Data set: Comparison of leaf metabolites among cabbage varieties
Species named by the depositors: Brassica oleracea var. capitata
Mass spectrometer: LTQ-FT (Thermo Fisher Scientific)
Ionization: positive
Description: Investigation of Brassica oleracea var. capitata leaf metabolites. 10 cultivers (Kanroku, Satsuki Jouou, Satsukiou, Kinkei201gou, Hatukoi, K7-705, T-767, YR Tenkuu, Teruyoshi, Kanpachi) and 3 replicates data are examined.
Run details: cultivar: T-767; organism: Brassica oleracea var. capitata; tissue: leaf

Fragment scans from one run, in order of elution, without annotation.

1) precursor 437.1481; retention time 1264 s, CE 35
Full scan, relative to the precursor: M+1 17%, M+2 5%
[308.088,999]

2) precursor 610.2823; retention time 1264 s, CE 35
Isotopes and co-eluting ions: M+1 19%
[195.136,146]
[236.211,66]
[365.213,109]
[366.218,44]
[368.169,120]
[397.273,999]
[398.270,225]
[434.171,34]
[436.132,139]
[448.223,941]
[449.216,266]
[577.297,225]
[578.413,98]
[592.274,43]

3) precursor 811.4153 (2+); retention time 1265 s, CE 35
[665.844,67]
[666.485,114]
[679.800,179]
[680.503,387]
[722.739,135]
[727.823,54]
[736.638,999]
[737.443,185]
[788.250,199]
[793.290,68]
[794.031,57]
[1164.574,131]
[1165.634,133]
[1221.542,56]

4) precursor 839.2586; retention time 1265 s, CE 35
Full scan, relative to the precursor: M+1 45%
[291.109,73]
[309.218,226]
[351.087,167]
[369.099,999]
[471.067,638]
[514.808,52]
[583.418,60]
[694.573,43]
[699.911,45]
[707.860,76]
[765.129,55]
[794.366,35]
[820.905,36]
[822.542,35]

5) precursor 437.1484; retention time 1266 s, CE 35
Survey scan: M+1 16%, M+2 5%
[179.113,21]
[308.043,999]

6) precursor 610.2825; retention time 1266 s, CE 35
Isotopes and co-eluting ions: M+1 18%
[174.161,35]
[195.177,153]
[236.277,77]
[365.233,109]
[366.242,52]
[368.179,104]
[397.220,999]
[398.229,242]
[436.142,164]
[448.238,991]
[449.226,238]
[577.298,229]
[578.385,91]
[592.240,40]

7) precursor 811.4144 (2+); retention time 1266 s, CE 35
[665.994,85]
[679.759,213]
[680.485,386]
[722.598,127]
[736.630,999]
[737.452,220]
[788.210,184]
[793.458,113]
[1065.545,67]
[1066.522,58]
[1164.493,139]
[1165.541,95]
[1221.566,73]
[1222.590,62]

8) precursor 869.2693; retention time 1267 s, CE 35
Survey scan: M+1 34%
[321.362,81]
[339.185,659]
[351.053,99]
[368.987,999]
[380.844,29]
[483.329,34]
[500.976,508]
[531.125,66]
[583.076,37]
[604.748,29]
[706.847,165]
[744.983,56]
[823.532,28]
[839.291,45]

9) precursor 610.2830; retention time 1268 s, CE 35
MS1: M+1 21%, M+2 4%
[195.181,179]
[236.191,67]
[365.233,121]
[366.263,50]
[368.176,108]
[397.269,978]
[398.270,313]
[436.119,165]
[437.264,43]
[448.199,999]
[449.193,309]
[577.301,253]
[578.281,100]
[592.230,40]

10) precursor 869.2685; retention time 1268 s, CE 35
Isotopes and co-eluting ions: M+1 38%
[321.138,31]
[339.013,526]
[351.003,170]
[355.055,41]
[369.110,999]
[501.054,592]
[641.219,33]
[707.117,81]
[724.189,42]
[781.585,51]
[828.893,46]
[832.853,46]
[841.571,35]
[850.416,33]

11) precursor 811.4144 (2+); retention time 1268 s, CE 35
[665.862,58]
[666.618,93]
[680.130,537]
[680.917,174]
[723.001,99]
[736.720,999]
[737.484,321]
[788.534,213]
[794.055,61]
[1066.537,64]
[1164.711,141]
[1165.640,160]
[1166.613,63]
[1222.518,76]

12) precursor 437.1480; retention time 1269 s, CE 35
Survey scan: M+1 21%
[308.061,999]

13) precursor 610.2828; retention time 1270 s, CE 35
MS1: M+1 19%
[195.130,161]
[236.153,74]
[365.234,108]
[366.266,59]
[368.177,116]
[397.247,999]
[398.256,297]
[436.098,143]
[437.220,38]
[448.222,979]
[449.252,265]
[577.299,252]
[578.303,118]
[592.332,45]

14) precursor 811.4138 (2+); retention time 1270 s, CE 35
[666.088,118]
[679.829,197]
[680.485,332]
[722.821,117]
[736.676,999]
[737.556,159]
[788.207,154]
[789.025,47]
[793.745,57]
[801.741,61]
[1065.519,50]
[1164.506,125]
[1165.513,121]
[1221.573,48]

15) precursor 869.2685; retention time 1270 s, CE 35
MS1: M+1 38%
[261.163,55]
[339.184,759]
[351.093,131]
[369.135,999]
[500.891,502]
[531.174,121]
[544.862,50]
[707.165,232]
[756.300,50]
[779.569,44]
[809.387,72]
[823.642,119]
[830.820,65]
[850.856,64]

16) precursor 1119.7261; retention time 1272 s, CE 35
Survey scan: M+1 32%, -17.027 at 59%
[665.772,370]
[836.568,592]
[845.154,272]
[894.334,999]
[895.292,299]
[926.198,296]
[926.882,917]
[1089.544,225]
[1091.625,773]

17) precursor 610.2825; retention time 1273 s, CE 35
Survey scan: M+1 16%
[195.074,137]
[236.161,70]
[365.253,111]
[366.370,37]
[368.235,127]
[397.247,999]
[398.240,266]
[436.213,133]
[437.123,34]
[448.189,952]
[449.267,235]
[577.276,225]
[578.275,104]
[592.258,36]

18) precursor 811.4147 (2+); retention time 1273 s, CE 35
[666.076,152]
[680.131,487]
[680.947,99]
[722.419,75]
[723.106,81]
[736.634,999]
[737.474,181]
[788.160,172]
[788.947,67]
[793.177,85]
[1065.544,62]
[1066.524,54]
[1164.558,139]
[1165.565,134]

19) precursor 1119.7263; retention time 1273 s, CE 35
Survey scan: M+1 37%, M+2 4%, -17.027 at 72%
[493.184,244]
[776.942,999]
[875.327,666]
[1013.975,746]
[1101.308,333]
[1102.167,128]

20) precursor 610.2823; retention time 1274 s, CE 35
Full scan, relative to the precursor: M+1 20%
[195.094,150]
[236.146,74]
[365.297,122]
[366.317,42]
[368.112,111]
[397.245,965]
[398.218,301]
[436.077,151]
[437.246,38]
[448.250,999]
[449.241,304]
[577.306,233]
[578.301,114]
[592.247,35]

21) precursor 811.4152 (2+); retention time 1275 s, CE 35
[666.158,112]
[680.115,433]
[680.943,72]
[722.907,88]
[736.638,999]
[737.469,172]
[788.153,185]
[788.967,58]
[793.670,82]
[801.693,69]
[1065.481,69]
[1164.552,131]
[1165.551,120]
[1221.569,56]

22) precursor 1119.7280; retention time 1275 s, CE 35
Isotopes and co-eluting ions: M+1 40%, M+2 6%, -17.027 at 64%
[588.428,199]
[665.651,999]
[753.639,690]
[759.136,289]
[858.755,631]
[1008.520,859]
[1044.409,665]
[1062.583,362]

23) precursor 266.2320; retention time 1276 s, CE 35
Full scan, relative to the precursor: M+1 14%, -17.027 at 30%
[166.063,154]
[167.143,74]
[174.159,66]
[195.127,32]
[202.088,755]
[203.131,47]
[221.978,22]
[223.139,24]
[231.119,51]
[235.909,21]
[238.024,999]
[238.981,28]
[249.213,933]
[251.021,497]

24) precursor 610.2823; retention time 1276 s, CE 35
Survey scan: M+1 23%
[195.089,149]
[236.194,82]
[365.289,101]
[366.221,50]
[368.128,112]
[369.185,36]
[397.218,994]
[398.318,360]
[436.163,147]
[448.275,999]
[449.266,332]
[577.288,219]
[578.370,142]
[592.214,38]

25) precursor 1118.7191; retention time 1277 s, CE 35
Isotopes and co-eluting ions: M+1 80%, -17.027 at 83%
[383.075,306]
[463.417,403]
[519.193,102]
[579.840,314]
[610.574,168]
[681.112,127]
[760.976,999]
[894.149,395]
[1100.531,169]

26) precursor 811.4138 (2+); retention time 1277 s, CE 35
[666.226,146]
[679.749,88]
[680.476,415]
[723.118,98]
[736.756,999]
[737.439,322]
[788.436,275]
[793.332,80]
[794.121,60]
[1065.520,57]
[1066.584,70]
[1164.577,94]
[1165.545,186]
[1222.710,68]

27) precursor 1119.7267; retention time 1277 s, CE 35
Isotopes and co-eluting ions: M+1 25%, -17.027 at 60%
[485.283,999]
[695.226,513]
[776.252,848]
[783.532,290]
[784.587,636]
[868.350,587]
[909.460,186]
[1017.064,998]

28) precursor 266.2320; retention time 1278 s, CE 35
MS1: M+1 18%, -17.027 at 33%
[138.055,53]
[166.064,95]
[167.134,39]
[174.140,72]
[178.231,89]
[202.074,611]
[203.054,40]
[221.281,56]
[225.148,27]
[230.133,34]
[231.090,21]
[238.008,843]
[248.933,999]
[251.089,318]

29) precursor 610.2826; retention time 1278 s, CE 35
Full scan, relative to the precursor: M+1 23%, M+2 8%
[195.101,169]
[224.212,36]
[236.181,82]
[365.239,116]
[366.256,56]
[368.181,115]
[397.264,957]
[398.288,270]
[436.212,139]
[448.184,999]
[449.200,247]
[577.243,213]
[578.251,105]
[592.313,37]

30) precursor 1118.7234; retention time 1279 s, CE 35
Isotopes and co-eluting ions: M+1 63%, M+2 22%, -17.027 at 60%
[358.237,284]
[412.231,403]
[627.126,999]
[762.416,189]
[888.377,364]
[889.287,142]
[893.193,163]
[920.420,555]
[994.484,546]
[1023.617,482]
[1082.120,133]
[1086.082,250]

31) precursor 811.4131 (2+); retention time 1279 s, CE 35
[666.184,128]
[679.847,208]
[680.529,400]
[723.057,111]
[736.636,999]
[737.478,232]
[788.246,177]
[793.164,63]
[794.055,81]
[1065.484,62]
[1066.432,61]
[1164.550,130]
[1165.570,132]
[1221.748,74]

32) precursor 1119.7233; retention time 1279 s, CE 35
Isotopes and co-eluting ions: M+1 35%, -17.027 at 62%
[436.281,463]
[589.451,273]
[639.312,495]
[678.345,348]
[721.934,190]
[760.950,217]
[796.626,225]
[907.562,999]
[1008.462,135]
[1014.466,713]
[1036.977,296]
[1052.928,148]
[1089.846,297]
[1096.177,134]

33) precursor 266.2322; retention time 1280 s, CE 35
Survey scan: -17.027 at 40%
[162.100,45]
[166.063,127]
[167.129,58]
[168.056,36]
[174.098,58]
[178.058,192]
[202.096,465]
[203.035,40]
[222.885,49]
[225.048,40]
[238.073,999]
[249.182,458]
[249.996,91]
[250.930,446]

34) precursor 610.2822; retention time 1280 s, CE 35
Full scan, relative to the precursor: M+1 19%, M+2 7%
[195.194,153]
[224.127,32]
[236.148,72]
[365.237,117]
[366.299,53]
[368.177,118]
[397.272,994]
[398.300,257]
[436.162,153]
[448.194,999]
[449.221,225]
[577.238,213]
[578.239,75]
[592.253,30]

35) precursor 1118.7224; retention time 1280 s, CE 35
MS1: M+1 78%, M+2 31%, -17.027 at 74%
[656.951,591]
[760.049,473]
[761.411,999]
[837.311,601]
[894.575,766]
[924.224,260]
[1100.375,537]

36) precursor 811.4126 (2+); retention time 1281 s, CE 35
[666.278,137]
[680.171,466]
[681.031,131]
[722.790,151]
[728.037,60]
[736.350,228]
[736.995,999]
[788.298,112]
[793.617,95]
[1066.573,67]
[1164.541,99]
[1165.581,144]
[1166.519,64]
[1222.575,61]

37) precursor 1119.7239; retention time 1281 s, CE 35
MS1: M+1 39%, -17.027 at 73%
[524.202,350]
[761.193,326]
[762.016,159]
[896.078,999]
[940.063,529]
[1046.788,869]
[1061.713,565]
[1083.145,138]

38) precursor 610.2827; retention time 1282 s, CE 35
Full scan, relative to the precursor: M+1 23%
[195.095,136]
[236.205,74]
[365.280,120]
[366.342,44]
[368.145,114]
[369.253,35]
[397.240,934]
[398.235,263]
[436.125,123]
[437.171,42]
[448.222,999]
[449.332,252]
[577.307,242]
[578.324,92]

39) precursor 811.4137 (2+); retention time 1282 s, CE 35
[666.129,105]
[680.118,594]
[680.984,116]
[722.639,107]
[736.712,999]
[737.535,314]
[788.191,154]
[788.967,75]
[793.986,86]
[801.738,73]
[1066.471,67]
[1164.548,160]
[1165.585,154]
[1222.695,83]

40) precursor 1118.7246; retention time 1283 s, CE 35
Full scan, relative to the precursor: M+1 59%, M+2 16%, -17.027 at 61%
[667.158,492]
[873.364,999]
[893.948,874]

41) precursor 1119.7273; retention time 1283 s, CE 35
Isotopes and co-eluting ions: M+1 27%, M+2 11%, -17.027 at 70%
[519.537,301]
[552.984,249]
[664.540,120]
[717.293,999]
[749.170,167]
[962.472,248]
[989.338,214]
[1073.232,573]
[1075.572,496]
[1084.443,439]

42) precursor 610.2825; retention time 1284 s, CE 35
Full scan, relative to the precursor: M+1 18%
[195.110,145]
[236.141,83]
[365.216,114]
[366.214,49]
[368.177,102]
[369.343,34]
[397.257,942]
[398.260,311]
[436.146,133]
[448.218,999]
[449.300,249]
[577.298,245]
[578.371,92]
[592.247,36]

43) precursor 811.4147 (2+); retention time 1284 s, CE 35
[666.209,139]
[679.946,274]
[680.606,372]
[722.780,153]
[723.474,58]
[736.736,999]
[737.485,312]
[788.500,227]
[793.318,73]
[794.175,69]
[801.751,60]
[1164.551,115]
[1165.493,151]
[1222.692,64]

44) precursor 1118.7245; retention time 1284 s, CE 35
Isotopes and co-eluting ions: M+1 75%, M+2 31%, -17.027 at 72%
[485.891,169]
[667.283,243]
[760.615,95]
[818.268,170]
[892.918,290]
[960.569,367]
[1038.010,999]
[1050.253,593]

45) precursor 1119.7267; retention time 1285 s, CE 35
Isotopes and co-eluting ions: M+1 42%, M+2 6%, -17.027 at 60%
[777.668,623]
[859.323,999]
[1101.166,698]

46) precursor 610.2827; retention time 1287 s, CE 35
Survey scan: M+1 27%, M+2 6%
[195.150,161]
[236.222,75]
[365.193,120]
[366.167,54]
[368.194,84]
[369.293,55]
[397.221,917]
[398.319,389]
[436.133,130]
[437.300,68]
[448.218,999]
[449.194,359]
[577.305,211]
[578.269,116]

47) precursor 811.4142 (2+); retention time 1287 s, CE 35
[666.130,145]
[680.218,479]
[680.949,133]
[722.724,135]
[723.521,63]
[736.278,309]
[737.041,999]
[788.213,186]
[788.916,116]
[793.209,78]
[794.147,64]
[1164.545,113]
[1165.574,152]
[1222.563,79]

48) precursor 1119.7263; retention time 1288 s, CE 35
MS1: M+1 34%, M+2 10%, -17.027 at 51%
[907.643,957]
[910.532,302]
[958.047,871]
[958.967,387]
[959.960,999]
[1101.477,175]

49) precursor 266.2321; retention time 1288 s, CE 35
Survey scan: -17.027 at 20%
[147.085,22]
[166.016,170]
[167.030,103]
[174.155,54]
[178.163,26]
[195.015,26]
[202.086,571]
[206.117,25]
[222.985,34]
[237.970,999]
[248.147,78]
[249.179,124]
[250.041,60]
[251.043,503]

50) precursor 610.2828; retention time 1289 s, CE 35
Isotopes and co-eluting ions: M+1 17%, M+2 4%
[195.099,146]
[236.277,77]
[365.261,108]
[366.228,61]
[368.217,102]
[397.255,999]
[398.241,281]
[434.181,31]
[436.163,152]
[448.246,938]
[449.241,298]
[577.289,203]
[578.382,119]
[592.281,42]

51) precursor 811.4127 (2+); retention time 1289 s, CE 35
[666.135,157]
[679.784,181]
[680.499,467]
[723.200,85]
[728.145,58]
[736.658,999]
[737.531,287]
[788.137,177]
[789.008,70]
[793.173,72]
[1066.397,70]
[1164.524,121]
[1165.593,162]
[1222.533,69]

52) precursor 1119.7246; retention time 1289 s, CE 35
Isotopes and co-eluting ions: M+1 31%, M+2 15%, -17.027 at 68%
[402.070,492]
[571.018,353]
[675.468,343]
[702.465,777]
[840.230,999]
[863.584,657]
[882.762,790]
[944.689,239]
[1100.859,177]

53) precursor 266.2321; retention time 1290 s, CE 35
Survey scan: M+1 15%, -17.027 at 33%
[138.081,31]
[147.182,25]
[166.098,102]
[167.055,77]
[174.150,57]
[202.045,609]
[222.905,37]
[224.062,55]
[238.066,999]
[239.090,56]
[248.235,51]
[249.271,50]
[250.197,76]
[251.035,333]

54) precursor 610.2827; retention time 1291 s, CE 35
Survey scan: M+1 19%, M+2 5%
[195.201,137]
[236.254,67]
[365.231,118]
[366.233,48]
[368.214,112]
[397.266,979]
[398.300,236]
[434.161,37]
[436.173,156]
[448.279,999]
[449.352,217]
[577.285,233]
[578.323,103]
[592.208,32]

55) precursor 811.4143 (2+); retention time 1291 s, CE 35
[666.338,106]
[680.150,383]
[680.913,176]
[722.817,136]
[736.783,999]
[737.532,234]
[788.458,239]
[793.400,56]
[794.057,60]
[1066.525,70]
[1164.594,96]
[1165.656,169]
[1166.581,67]
[1222.555,59]

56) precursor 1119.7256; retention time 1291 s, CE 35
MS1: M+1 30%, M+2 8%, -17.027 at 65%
[834.719,526]
[904.652,286]
[938.983,948]
[941.307,684]
[1005.702,999]
[1089.302,619]
[1091.850,527]

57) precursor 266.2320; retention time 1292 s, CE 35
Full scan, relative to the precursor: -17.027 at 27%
[138.055,36]
[166.066,62]
[167.175,53]
[174.071,64]
[175.042,47]
[201.946,591]
[203.088,26]
[207.078,28]
[225.072,50]
[237.950,999]
[239.076,62]
[248.930,898]
[249.860,55]
[251.007,377]

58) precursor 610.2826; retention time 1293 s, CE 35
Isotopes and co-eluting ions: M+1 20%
[195.243,148]
[236.204,59]
[365.223,120]
[366.321,52]
[368.256,88]
[397.258,941]
[398.271,270]
[436.187,109]
[437.269,40]
[448.238,999]
[449.281,262]
[577.272,224]
[578.340,106]
[592.374,39]

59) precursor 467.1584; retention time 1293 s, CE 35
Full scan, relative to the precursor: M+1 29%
[179.140,29]
[308.104,999]

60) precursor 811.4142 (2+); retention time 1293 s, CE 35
[665.705,52]
[666.458,110]
[680.134,500]
[680.966,94]
[722.732,138]
[736.658,999]
[737.451,194]
[788.170,152]
[789.049,63]
[794.054,47]
[801.817,48]
[1164.544,167]
[1165.545,116]
[1222.579,55]

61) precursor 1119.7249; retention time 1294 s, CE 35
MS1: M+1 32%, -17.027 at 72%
[358.669,207]
[569.414,490]
[580.600,344]
[775.420,999]
[874.793,826]
[1008.389,885]
[1091.509,327]

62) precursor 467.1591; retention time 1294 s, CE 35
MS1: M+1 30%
[179.154,26]
[308.070,999]

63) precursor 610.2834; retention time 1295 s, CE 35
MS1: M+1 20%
[195.081,141]
[236.233,80]
[365.282,117]
[366.317,43]
[368.224,115]
[397.234,968]
[398.355,249]
[436.155,152]
[437.232,37]
[448.205,999]
[449.233,237]
[577.318,215]
[578.393,87]
[592.199,37]

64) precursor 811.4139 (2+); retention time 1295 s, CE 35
[666.034,141]
[680.182,566]
[681.059,92]
[722.678,135]
[736.687,999]
[737.403,258]
[788.284,231]
[788.941,64]
[793.165,65]
[1065.536,61]
[1164.593,137]
[1165.633,188]
[1221.618,68]
[1222.592,80]

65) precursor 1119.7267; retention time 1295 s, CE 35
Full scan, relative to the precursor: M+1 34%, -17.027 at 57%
[536.158,274]
[588.436,355]
[776.430,386]
[785.647,364]
[858.083,999]
[947.448,184]
[963.626,553]
[1002.327,735]
[1055.014,410]
[1075.926,391]

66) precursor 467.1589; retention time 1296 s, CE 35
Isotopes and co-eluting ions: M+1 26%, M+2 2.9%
[179.130,30]
[308.062,999]

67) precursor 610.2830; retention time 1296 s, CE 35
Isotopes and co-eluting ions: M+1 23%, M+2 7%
[195.122,152]
[236.211,77]
[365.226,109]
[366.296,59]
[368.236,123]
[369.282,34]
[397.264,999]
[398.354,332]
[436.152,178]
[437.238,36]
[448.223,969]
[449.212,324]
[577.253,223]
[578.318,111]

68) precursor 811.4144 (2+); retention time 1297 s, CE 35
[666.253,234]
[679.768,217]
[680.509,458]
[722.593,123]
[736.664,999]
[737.485,273]
[788.217,261]
[793.406,100]
[801.887,70]
[1065.512,72]
[1164.556,157]
[1165.615,131]
[1221.624,67]
[1222.625,73]

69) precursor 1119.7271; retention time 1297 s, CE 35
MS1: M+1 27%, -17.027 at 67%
[608.865,271]
[609.537,459]
[680.432,87]
[875.398,69]
[886.807,201]
[895.279,162]
[998.218,90]
[1037.110,33]
[1059.755,36]
[1083.145,999]
[1085.140,171]
[1091.227,49]
[1095.543,209]
[1100.959,229]

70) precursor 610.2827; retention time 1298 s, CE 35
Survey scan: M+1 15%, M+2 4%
[195.115,143]
[236.194,68]
[365.270,122]
[366.306,69]
[368.195,95]
[369.275,41]
[397.236,985]
[398.302,337]
[434.159,38]
[436.233,133]
[448.267,999]
[449.278,291]
[577.314,221]
[578.325,113]

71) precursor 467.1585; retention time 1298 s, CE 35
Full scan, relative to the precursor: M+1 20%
[179.112,33]
[308.058,999]

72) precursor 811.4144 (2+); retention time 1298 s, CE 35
[666.271,128]
[680.216,396]
[681.017,122]
[722.868,131]
[736.762,999]
[737.514,191]
[788.270,105]
[788.939,58]
[794.016,57]
[1065.530,56]
[1164.606,106]
[1165.566,140]
[1166.540,53]
[1222.622,60]

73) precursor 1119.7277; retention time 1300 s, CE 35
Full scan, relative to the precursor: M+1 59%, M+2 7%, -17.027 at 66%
[730.538,180]
[753.243,498]
[807.073,507]
[893.988,392]
[1101.693,999]

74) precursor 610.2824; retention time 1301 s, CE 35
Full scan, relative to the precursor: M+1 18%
[195.130,135]
[236.142,72]
[365.237,116]
[366.229,39]
[368.144,110]
[397.263,999]
[398.314,208]
[434.184,38]
[436.177,133]
[448.188,993]
[449.291,221]
[577.254,239]
[578.299,98]
[592.251,35]

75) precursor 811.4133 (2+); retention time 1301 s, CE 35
[666.206,142]
[680.136,498]
[680.961,66]
[722.664,132]
[736.608,999]
[737.464,227]
[788.148,184]
[788.933,47]
[793.168,99]
[1065.497,64]
[1066.497,53]
[1164.550,114]
[1165.566,111]
[1221.570,54]

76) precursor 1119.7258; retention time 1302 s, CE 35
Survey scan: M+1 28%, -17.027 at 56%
[377.799,296]
[557.009,559]
[597.069,155]
[895.278,456]
[957.414,184]
[962.414,94]
[988.159,109]
[1086.772,229]
[1088.924,999]
[1101.361,80]
[1102.320,69]

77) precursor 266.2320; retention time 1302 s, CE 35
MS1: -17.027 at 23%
[166.067,87]
[167.050,80]
[173.975,69]
[202.006,521]
[203.178,25]
[223.087,46]
[225.150,25]
[230.063,44]
[238.002,999]
[239.056,45]
[241.940,31]
[249.301,280]
[251.101,369]
[258.269,21]

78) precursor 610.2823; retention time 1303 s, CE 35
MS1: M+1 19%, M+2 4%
[195.097,152]
[224.166,34]
[236.160,73]
[365.229,111]
[366.214,48]
[368.210,108]
[397.289,940]
[398.277,278]
[436.120,160]
[448.205,999]
[449.215,258]
[577.313,232]
[578.280,86]
[592.268,31]

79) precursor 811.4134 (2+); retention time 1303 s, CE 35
[666.191,138]
[679.810,104]
[680.471,381]
[723.038,128]
[736.710,999]
[737.459,251]
[788.334,139]
[794.219,59]
[801.984,57]
[994.530,50]
[1066.570,51]
[1164.522,107]
[1165.566,140]
[1166.712,56]

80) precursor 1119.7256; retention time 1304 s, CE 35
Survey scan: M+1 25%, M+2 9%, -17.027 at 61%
[787.507,483]
[844.730,999]
[914.724,783]
[967.574,369]
[1041.557,347]
[1051.193,674]
[1088.972,179]

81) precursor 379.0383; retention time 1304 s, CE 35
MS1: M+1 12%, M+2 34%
[310.009,307]
[310.951,999]

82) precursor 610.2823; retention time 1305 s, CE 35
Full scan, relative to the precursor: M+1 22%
[195.124,158]
[236.133,77]
[365.304,102]
[366.292,46]
[368.241,104]
[397.276,999]
[398.351,247]
[434.148,31]
[436.063,135]
[437.292,37]
[448.220,964]
[449.251,233]
[577.331,209]
[578.354,86]

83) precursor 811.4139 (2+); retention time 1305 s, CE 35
[666.242,115]
[680.334,623]
[723.125,122]
[736.727,999]
[737.461,267]
[788.297,127]
[788.926,57]
[793.670,80]
[801.808,55]
[1066.546,72]
[1164.452,90]
[1165.507,162]
[1221.490,48]
[1222.556,71]

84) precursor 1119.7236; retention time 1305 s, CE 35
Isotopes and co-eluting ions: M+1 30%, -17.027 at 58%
[609.417,422]
[836.762,861]
[837.513,146]
[908.738,999]
[1008.941,366]
[1017.060,504]
[1042.555,532]
[1091.947,178]
[1098.444,383]
[1101.261,525]

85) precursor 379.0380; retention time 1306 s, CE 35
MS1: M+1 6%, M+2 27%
[309.989,325]
[310.948,999]

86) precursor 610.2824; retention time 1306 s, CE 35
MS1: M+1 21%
[195.178,140]
[236.193,73]
[365.278,129]
[366.335,67]
[368.163,138]
[369.269,46]
[397.202,979]
[398.202,381]
[436.148,153]
[448.243,999]
[449.337,383]
[577.292,221]
[578.443,154]
[592.299,48]

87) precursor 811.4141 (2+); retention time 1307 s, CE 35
[665.858,64]
[666.478,93]
[680.126,524]
[681.035,64]
[722.658,104]
[736.587,999]
[737.453,205]
[788.200,194]
[801.742,51]
[1065.536,77]
[1066.499,53]
[1164.525,159]
[1165.513,114]
[1221.553,51]

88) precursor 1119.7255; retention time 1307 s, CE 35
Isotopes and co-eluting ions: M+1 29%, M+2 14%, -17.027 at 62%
[434.326,235]
[498.198,221]
[657.019,653]
[669.571,271]
[825.023,519]
[874.175,174]
[877.421,167]
[1005.560,91]
[1013.883,125]
[1101.120,517]
[1102.288,378]
[1103.674,999]
[1109.709,364]

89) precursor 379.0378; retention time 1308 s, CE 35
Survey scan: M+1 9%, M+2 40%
[310.008,291]
[311.051,999]

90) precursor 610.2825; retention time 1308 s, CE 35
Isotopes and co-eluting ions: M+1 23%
[174.096,38]
[195.145,181]
[236.130,82]
[365.265,130]
[366.260,67]
[368.221,114]
[397.264,999]
[398.285,299]
[436.197,131]
[448.224,996]
[449.295,292]
[577.270,222]
[578.351,115]
[592.327,44]

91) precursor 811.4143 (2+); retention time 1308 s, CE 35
[665.823,91]
[666.534,95]
[680.117,631]
[681.040,175]
[722.673,146]
[736.364,525]
[737.022,999]
[787.893,89]
[788.617,201]
[793.256,100]
[1065.448,101]
[1164.549,200]
[1165.547,192]
[1221.587,88]
